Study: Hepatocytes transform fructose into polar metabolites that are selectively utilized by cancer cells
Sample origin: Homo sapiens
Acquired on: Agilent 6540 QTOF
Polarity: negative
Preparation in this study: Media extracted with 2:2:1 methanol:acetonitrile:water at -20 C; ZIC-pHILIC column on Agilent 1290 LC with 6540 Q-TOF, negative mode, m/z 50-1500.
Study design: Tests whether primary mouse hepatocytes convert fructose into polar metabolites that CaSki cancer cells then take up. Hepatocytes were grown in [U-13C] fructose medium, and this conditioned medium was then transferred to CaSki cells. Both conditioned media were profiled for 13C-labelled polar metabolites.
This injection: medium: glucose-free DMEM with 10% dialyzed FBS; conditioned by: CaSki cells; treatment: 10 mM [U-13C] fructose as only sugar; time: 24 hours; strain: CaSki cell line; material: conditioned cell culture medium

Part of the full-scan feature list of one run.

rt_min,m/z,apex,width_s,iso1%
17.54,272.978,8.2e2,11,-
17.54,651.807,6.8e2,17,-
17.54,644.966,5.5e2,25,-
17.55,196.940,1.5e3,52,-
17.55,548.871,1.4e3,153,-
17.55,272.931,9.3e2,13,-
17.57,60.994,9.7e2,44,-
17.57,123.990,8.6e2,30,-
17.57,322.982,6.8e2,14,-
17.57,200.956,6.3e2,40,-
17.57,134.993,6.1e2,5,-
17.57,684.278,6.1e2,23,-
17.59,282.989,8.0e2,21,-
17.60,149.010,8.1e2,39,-
17.60,256.240,7.5e2,19,-
17.60,115.005,5.8e2,8,-
17.62,417.839,6.8e2,20,-
17.62,135.950,6.7e2,14,-
17.62,284.272,5.4e2,11,-
17.65,594.965,8.8e2,30,-
17.65,312.903,6.7e2,13,-
17.67,570.852,1.2e3,25,-
17.67,746.819,7.2e2,30,-
17.67,290.990,6.8e2,8,-
17.69,114.938,1.1e3,55,-
17.69,338.976,8.8e2,7,-
17.72,372.976,7.3e2,7,-
17.72,417.846,5.9e2,11,-
17.74,194.873,8.8e2,11,-
17.74,175.963,8.5e2,22,-
17.75,158.993,9.8e2,54,-
17.75,351.318,9.5e2,11,-
17.75,112.987,7.3e2,27,-
17.75,123.988,6.4e2,13,-
17.77,262.958,1.2e3,41,-
17.77,241.000,7.0e2,6,-
17.79,116.982,1.7e3,6,-
17.79,280.988,1.1e3,64,-
17.79,170.998,9.3e2,98,-
17.79,768.804,7.0e2,26,-
17.79,340.988,6.2e2,15,-
17.79,290.997,5.7e2,7,-
17.80,192.026,1.8e3,24,-
17.80,196.867,7.5e2,20,-
17.82,182.995,5.4e2,13,-
17.84,372.904,1.3e3,98,-
17.84,257.942,6.3e2,36,-
17.85,252.939,1.9e3,7,-
17.87,235.955,1.7e3,17,-
17.89,116.977,1.4e3,8,-
17.89,644.964,1.2e3,35,-
17.89,338.972,1.1e3,18,-
17.89,103.999,7.4e2,62,-
17.89,592.833,6.0e2,41,-
17.90,312.902,6.3e2,8,-
17.92,170.998,8.2e2,20,-
17.92,191.135,7.4e2,14,-
17.92,147.032,5.8e2,17,-
17.94,345.988,7.5e2,12,-
17.95,351.313,8.4e2,8,-
17.97,417.839,6.5e2,10,-
17.99,96.975,1.8e3,91,-
17.99,235.957,1.8e3,33,-
17.99,294.182,1.1e3,28,-
17.99,194.870,9.6e2,12,-
17.99,123.990,7.1e2,8,-
18.00,142.017,1.6e3,63,-
18.00,107.935,1.2e3,96,-
18.00,194.874,7.1e2,12,-
18.02,388.972,1.2e3,47,-
18.02,325.188,8.6e2,57,-
18.02,982.008,8.6e2,111,-
18.02,311.170,6.3e2,14,-
18.05,488.968,6.9e2,63,-
18.05,351.318,6.8e2,7,-
18.05,428.840,5.5e2,34,-
18.07,140.984,1.4e3,63,-
18.07,594.967,9.5e2,77,-
18.07,372.975,6.2e2,17,-
18.09,176.964,6.0e2,12,-
18.12,230.990,1.4e3,75,-
18.12,461.899,8.1e2,78,-
18.12,272.985,6.1e2,49,-
18.12,150.097,5.9e2,8,-
18.14,175.066,9.2e2,7,-
18.14,394.888,6.1e2,8,-
18.15,182.991,7.7e2,12,-
18.15,103.001,5.4e2,6,-
18.17,356.174,1.0e3,44,-
18.17,58.030,8.4e2,42,-
18.17,417.846,6.7e2,13,-
18.20,138.993,8.0e2,14,-
18.20,160.952,7.0e2,17,-
18.20,426.840,6.9e2,11,-
18.20,237.125,5.7e2,23,-
18.20,548.863,5.5e2,13,-
18.25,416.871,6.2e2,28,-
18.27,111.003,8.9e2,20,-
18.27,205.834,6.5e2,14,-
18.27,117.956,5.7e2,12,-
18.29,284.271,6.9e2,37,-
18.30,106.005,7.9e2,46,-
18.34,494.975,1.0e3,80,-
18.34,282.985,7.7e2,53,-
18.34,57.033,6.5e2,31,-
18.34,614.809,5.5e2,15,-
18.34,103.005,5.4e2,10,-
18.35,114.936,9.7e2,9,-
18.37,294.183,1.3e3,45,-
18.37,544.972,9.9e2,101,-
18.37,258.915,6.7e2,9,-
18.39,683.267,7.6e2,13,-
18.39,311.168,6.9e2,15,-
18.40,394.888,6.5e2,9,-
18.42,194.991,1.9e3,75,-
18.42,98.965,5.9e2,26,-
18.44,651.807,8.1e2,16,-
18.45,649.814,5.6e2,67,-
18.47,346.874,1.2e3,23,-
18.47,128.037,1.1e3,48,-
18.47,123.990,6.8e2,8,-
18.49,426.842,8.4e2,30,-
18.49,644.966,8.2e2,41,-
18.49,160.951,6.1e2,17,-
18.49,122.973,5.8e2,9,-
18.50,494.974,1.1e3,79,-
18.50,490.967,9.6e2,16,-
18.50,324.886,6.0e2,7,-
18.52,95.982,1.1e3,117,-
18.54,180.991,7.5e2,20,-
18.54,238.929,5.9e2,7,-
18.55,325.185,6.9e2,21,-
18.55,282.988,5.6e2,18,-
18.57,426.849,8.2e2,6,-
18.60,444.976,1.8e3,62,-
18.60,419.843,6.6e2,11,-
18.65,461.903,9.7e2,13,-
18.65,438.971,9.2e2,59,-
18.65,311.174,8.7e2,36,-
18.65,322.985,5.8e2,11,-
18.69,417.842,7.8e2,37,-
18.69,651.815,6.2e2,7,-
18.69,257.941,5.6e2,16,-
18.69,388.977,5.4e2,9,-
18.72,364.878,6.3e2,33,-
18.74,290.994,6.6e2,10,-
18.75,280.985,1.1e3,20,-
18.77,325.187,8.1e2,11,-
18.79,694.962,9.8e2,81,-
18.79,428.840,7.8e2,33,-
18.79,340.907,6.6e2,23,-
18.79,338.977,6.1e2,9,-
18.79,180.842,5.6e2,22,-
18.80,417.842,6.8e2,22,-
18.80,430.854,6.7e2,23,-
18.80,258.919,5.5e2,12,-
18.82,112.987,1.1e3,30,-
18.82,158.992,8.0e2,28,-
18.82,699.609,6.2e2,57,-
18.84,194.989,1.8e3,10,-
18.84,490.966,1.1e3,16,-
18.84,95.062,6.9e2,12,-
18.84,176.842,6.4e2,12,-
18.84,419.848,6.2e2,22,-
18.85,256.241,9.0e2,7,-
18.89,112.985,1.2e3,7,-
18.89,440.864,9.6e2,9,-
18.89,930.692,7.3e2,5,-
18.89,664.759,5.5e2,22,-
18.90,430.848,7.3e2,9,-
18.92,151.000,1.7e3,189,-
18.92,294.909,1.2e3,16,-
18.92,146.972,7.2e2,10,-
18.94,116.953,9.8e2,7,-
18.94,280.987,7.7e2,9,-
18.94,463.897,7.2e2,29,-
18.95,284.270,8.5e2,23,-
18.97,282.991,6.2e2,10,-
18.99,230.992,1.0e3,9,-
18.99,438.965,6.5e2,15,-
18.99,764.747,6.4e2,8,-
18.99,649.818,6.1e2,8,-
18.99,651.817,5.5e2,6,-
19.00,116.959,1.0e3,28,-
19.00,176.845,9.3e2,88,-
19.00,438.971,8.7e2,22,-
19.00,325.190,8.5e2,15,-
19.00,638.785,5.6e2,16,-
19.02,506.840,7.6e2,10,-
19.02,128.040,6.6e2,8,-
19.02,117.958,6.5e2,48,-
19.04,381.203,5.4e2,19,-
19.07,347.892,6.2e2,7,-
19.09,238.979,8.1e2,10,-
19.09,180.993,6.2e2,13,-
19.10,102.994,1.1e3,23,-
19.10,388.972,6.9e2,5,-
19.10,552.816,6.7e2,16,-
19.10,339.202,5.5e2,14,-
19.12,440.863,1.3e3,8,-
19.12,419.840,7.8e2,10,-
19.14,644.968,6.8e2,55,-
19.14,605.794,6.2e2,27,-
19.14,340.912,6.2e2,12,-
19.15,367.884,7.9e2,12,-
19.15,771.748,6.2e2,6,-
19.15,417.851,6.1e2,8,-
19.17,651.813,5.7e2,15,-
19.19,461.899,1.1e3,47,-
19.19,158.993,6.9e2,48,-
19.19,388.977,6.1e2,17,-
19.20,107.937,1.1e3,32,-
19.20,194.874,8.9e2,14,-
19.20,240.995,6.5e2,8,-
19.22,426.847,1.1e3,29,-
19.22,764.737,5.4e2,10,-
19.24,238.928,7.5e2,42,-
19.24,294.182,7.5e2,8,-
19.25,149.007,6.5e2,12,-
19.25,488.964,6.0e2,22,-
19.25,118.004,5.4e2,13,-
19.27,802.741,5.5e2,13,-
19.29,546.831,9.2e2,8,-
19.29,294.186,7.7e2,9,-
19.29,594.964,7.3e2,12,-
19.29,185.078,6.3e2,11,-
19.29,149.002,6.2e2,28,-
19.29,180.838,5.4e2,10,-
19.30,367.887,9.8e2,7,-
19.30,438.968,6.3e2,21,-
19.30,970.684,5.5e2,21,-
19.32,348.874,1.2e3,58,-
19.32,1089.648,5.4e2,5,-
19.32,1066.653,5.4e2,11,-
19.34,490.965,9.9e2,16,-
19.34,180.992,8.5e2,30,-
19.34,950.706,6.9e2,13,-
19.34,238.977,6.4e2,4,-
19.34,340.992,6.2e2,10,-
19.35,135.944,6.0e2,7,-
19.37,338.912,1.2e3,17,-
19.37,632.796,1.0e3,16,-
19.37,168.967,8.4e2,8,-
19.37,838.068,5.8e2,12,-
19.39,140.981,1.5e3,24,-
19.39,256.240,1.1e3,21,-
19.39,272.983,7.7e2,13,-
19.39,463.893,6.2e2,6,-
19.39,651.810,5.7e2,23,-
19.40,182.993,9.5e2,17,-
19.40,594.970,6.9e2,35,-
19.40,873.386,6.9e2,17,-
19.40,797.731,5.7e2,17,-
19.40,864.714,5.6e2,6,-
19.42,230.988,1.2e3,31,-
19.42,112.987,1.1e3,36,-
19.42,1049.990,6.9e2,20,-
19.42,428.845,6.0e2,4,-
19.42,218.926,5.9e2,27,-
19.44,461.897,1.1e3,7,-
19.44,194.870,1.0e3,18,-
19.44,282.984,7.9e2,14,-
19.44,196.870,7.9e2,34,-
19.44,121.998,6.1e2,5,-
19.45,142.014,7.8e2,17,-
19.45,128.037,7.0e2,27,-
19.45,931.693,6.3e2,15,-
19.45,1071.979,5.7e2,25,-
19.47,325.185,9.0e2,43,-
19.47,417.841,8.6e2,25,-
19.49,123.059,1.0e3,11,-
19.49,428.838,8.2e2,13,-
19.49,111.003,8.0e2,11,-
19.49,238.931,6.6e2,11,-
19.50,95.982,1.1e3,80,-
19.50,982.003,1.0e3,89,-
19.50,802.746,9.4e2,12,-
19.50,463.901,6.0e2,5,-
19.52,346.875,1.6e3,68,-
19.52,844.722,1.1e3,7,-
19.52,294.182,8.2e2,14,-
19.52,282.986,6.5e2,18,-
19.54,388.973,6.9e2,11,-
19.54,1248.586,6.9e2,21,-
19.54,338.055,6.3e2,6,-
19.55,979.329,6.4e2,11,-
19.57,258.916,8.7e2,8,-
19.57,238.977,6.5e2,11,-
19.59,149.003,6.2e2,11,-
19.60,544.970,8.2e2,35,-
19.62,166.059,1.1e3,8,-
19.62,490.967,9.4e2,26,-
19.64,348.872,1.2e3,9,-
19.64,178.844,1.1e3,115,-
19.64,873.375,8.9e2,9,-
19.64,338.911,8.3e2,12,-
19.65,172.963,8.6e2,18,-
19.67,982.013,7.6e2,16,-
19.67,1001.328,7.3e2,8,-
19.69,426.843,9.3e2,22,-
19.69,112.986,9.0e2,13,-
19.69,970.691,9.0e2,24,-
19.69,430.844,7.2e2,7,-
19.69,419.838,6.6e2,27,-
19.70,324.980,1.7e3,82,-
19.70,789.401,7.0e2,9,-
19.70,324.889,6.6e2,18,-
19.72,168.966,1.3e3,11,-
19.72,124.003,1.2e3,7,-
19.72,982.001,9.0e2,42,-
19.72,1003.672,8.0e2,34,-
19.72,428.847,7.1e2,9,-
19.72,561.880,5.4e2,17,-
19.74,873.393,1.0e3,9,-
19.74,461.898,9.1e2,10,-
19.74,767.409,5.5e2,10,-
19.75,280.986,1.0e3,29,-
19.75,1037.654,6.4e2,32,-
19.77,825.051,6.0e2,7,-
19.79,123.998,1.2e3,7,-
19.79,294.184,6.6e2,15,-
19.79,966.345,5.8e2,11,-
19.80,236.934,7.5e2,54,-
19.80,979.689,6.5e2,20,-
19.82,950.684,1.2e3,15,-
19.82,494.978,9.4e2,10,-
19.84,348.876,1.3e3,21,-
19.84,190.947,1.3e3,11,-
19.84,166.057,1.2e3,133,-
19.84,1056.655,7.0e2,37,-
19.84,860.378,6.7e2,4,-
19.84,1001.667,6.6e2,6,-
19.85,230.936,7.4e2,10,-
19.85,98.966,6.6e2,10,-
19.85,143.031,6.3e2,4,-
19.87,931.706,5.4e2,12,-
19.89,873.381,9.5e2,6,-
19.89,284.270,8.9e2,48,-
19.89,1120.638,8.9e2,23,-
19.89,218.924,8.0e2,18,-
19.89,767.422,7.7e2,20,-
19.89,227.207,6.4e2,12,-
19.89,1226.604,5.5e2,14,-
19.89,772.750,5.4e2,11,-
19.90,96.978,1.2e3,17,-
19.90,196.869,7.7e2,21,-
19.90,430.853,7.3e2,12,-
19.90,873.713,5.7e2,12,-
19.90,95.059,5.5e2,8,-
19.92,112.990,8.3e2,4,-
19.92,280.926,6.3e2,12,-
19.94,444.978,1.2e3,12,-
19.94,58.029,7.7e2,28,-
19.94,340.905,5.8e2,20,-
19.94,180.985,5.6e2,7,-
19.95,314.902,7.2e2,7,-
19.95,1056.664,7.0e2,9,-
19.97,149.002,6.4e2,5,-
19.97,864.715,6.0e2,6,-
19.97,931.352,5.6e2,8,-
19.99,346.879,1.1e3,22,-
19.99,1037.154,6.2e2,7,-
20.00,185.080,1.4e3,10,-
20.00,230.988,1.1e3,21,-
20.00,256.238,1.1e3,16,-
20.02,180.991,6.6e2,9,-
20.02,182.936,6.2e2,17,-
20.02,350.869,5.8e2,10,-
20.02,178.841,5.8e2,8,-
20.04,124.974,1.2e3,33,-
20.04,401.374,9.1e2,8,-
20.04,789.401,8.9e2,10,-
20.04,461.899,7.9e2,16,-
20.04,1089.636,7.7e2,18,-
20.04,1191.293,5.4e2,6,-
20.04,1014.995,5.4e2,10,-
20.05,96.982,1.5e3,33,-
20.05,324.891,8.6e2,9,-
20.05,442.874,6.0e2,15,-
20.07,171.964,1.0e3,20,-
20.07,426.845,8.7e2,23,-
20.07,490.973,8.4e2,10,-
20.07,1107.298,7.0e2,18,-
20.07,430.856,6.8e2,6,-
20.09,356.911,1.3e3,10,-
20.09,346.873,1.2e3,7,-
20.09,1085.311,7.4e2,40,-
20.09,364.885,7.4e2,7,-
20.09,95.979,6.4e2,6,-
20.09,417.850,5.7e2,8,-
20.10,789.417,1.2e3,8,-
20.10,256.241,1.1e3,13,-
20.10,402.879,8.0e2,18,-
20.10,494.977,6.1e2,9,-
20.12,979.348,9.1e2,39,-
20.12,1222.610,5.4e2,14,-
20.14,944.029,1.1e3,50,-
20.14,1049.990,1.0e3,55,-
20.15,802.753,1.1e3,9,-
20.15,116.947,7.5e2,5,-
